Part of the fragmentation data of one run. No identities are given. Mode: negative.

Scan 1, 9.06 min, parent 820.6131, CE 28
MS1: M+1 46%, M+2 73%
78.959:19 168.043:15 224.069:4 255.233:100 256.236:8 269.249:47 281.250:7 282.253:8 283.265:44 285.259:6 297.281:77 298.284:5 300.975:4 311.296:25 329.249:20 759.632:8 760.590:98 761.589:16

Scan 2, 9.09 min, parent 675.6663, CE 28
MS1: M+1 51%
75.074:3 75.079:1 168.912:1 168.930:1 300.966:1 630.582:1 675.667:100

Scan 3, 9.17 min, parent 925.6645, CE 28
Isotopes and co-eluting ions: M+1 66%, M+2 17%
68.995:35 78.959:13 96.970:4 112.986:100 125.001:8 168.043:3 300.957:2 514.370:6 726.584:5 752.592:3 753.604:2 781.632:2 797.658:5 811.666:3 925.669:16

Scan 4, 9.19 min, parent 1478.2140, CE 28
132.161:48 168.043:93 205.835:39 255.231:45 261.766:40 322.221:41 416.890:41 565.368:45 597.928:45 771.628:79 772.646:63 797.655:100 798.667:54

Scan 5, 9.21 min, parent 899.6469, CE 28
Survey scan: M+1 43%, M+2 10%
68.995:32 78.959:11 96.970:3 112.986:100 125.001:8 168.043:2 300.980:6 488.350:5 700.566:3 726.590:4 771.639:4 899.648:11

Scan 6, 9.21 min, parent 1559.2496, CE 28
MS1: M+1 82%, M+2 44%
140.012:4 196.038:3 281.249:9 283.265:37 309.281:100 310.284:4 311.296:9 480.310:2 771.640:5 772.587:51 773.592:4 1559.249:28

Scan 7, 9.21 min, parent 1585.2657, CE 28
279.232:12 281.249:24 282.253:7 283.264:48 284.268:12 307.265:7 309.281:100 310.284:28 311.296:13 335.297:41 336.300:14 337.312:30 338.315:10 339.328:9 772.586:37 773.589:30 798.602:36 799.605:33

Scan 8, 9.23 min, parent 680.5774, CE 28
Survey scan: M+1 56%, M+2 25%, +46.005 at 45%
61.988:100 144.180:10 155.816:9 300.961:36 392.748:10 634.582:28 677.707:13 680.570:74

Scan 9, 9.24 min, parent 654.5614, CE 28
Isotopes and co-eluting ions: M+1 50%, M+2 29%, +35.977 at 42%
61.988:52 300.965:34 397.969:8 654.558:100

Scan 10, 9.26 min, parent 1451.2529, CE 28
168.043:31 300.944:3 300.984:5 771.474:2 771.639:100 771.804:3 772.643:11 797.654:6 831.659:31 832.658:6 1284.852:2

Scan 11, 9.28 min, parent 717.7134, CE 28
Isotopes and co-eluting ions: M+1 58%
79.746:3 79.752:1 717.714:100

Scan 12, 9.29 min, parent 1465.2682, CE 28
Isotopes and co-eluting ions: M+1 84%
142.940:7 152.996:40 168.043:30 210.086:7 217.221:9 217.240:8 279.233:66 280.237:15 281.248:15 295.229:15 506.180:7 770.724:7 785.655:100 845.673:21 973.402:8 1031.100:8 1140.682:8 1305.964:10

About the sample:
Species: Mus musculus
Instrument: Thermo Q Exactive HF hybrid Orbitrap
Run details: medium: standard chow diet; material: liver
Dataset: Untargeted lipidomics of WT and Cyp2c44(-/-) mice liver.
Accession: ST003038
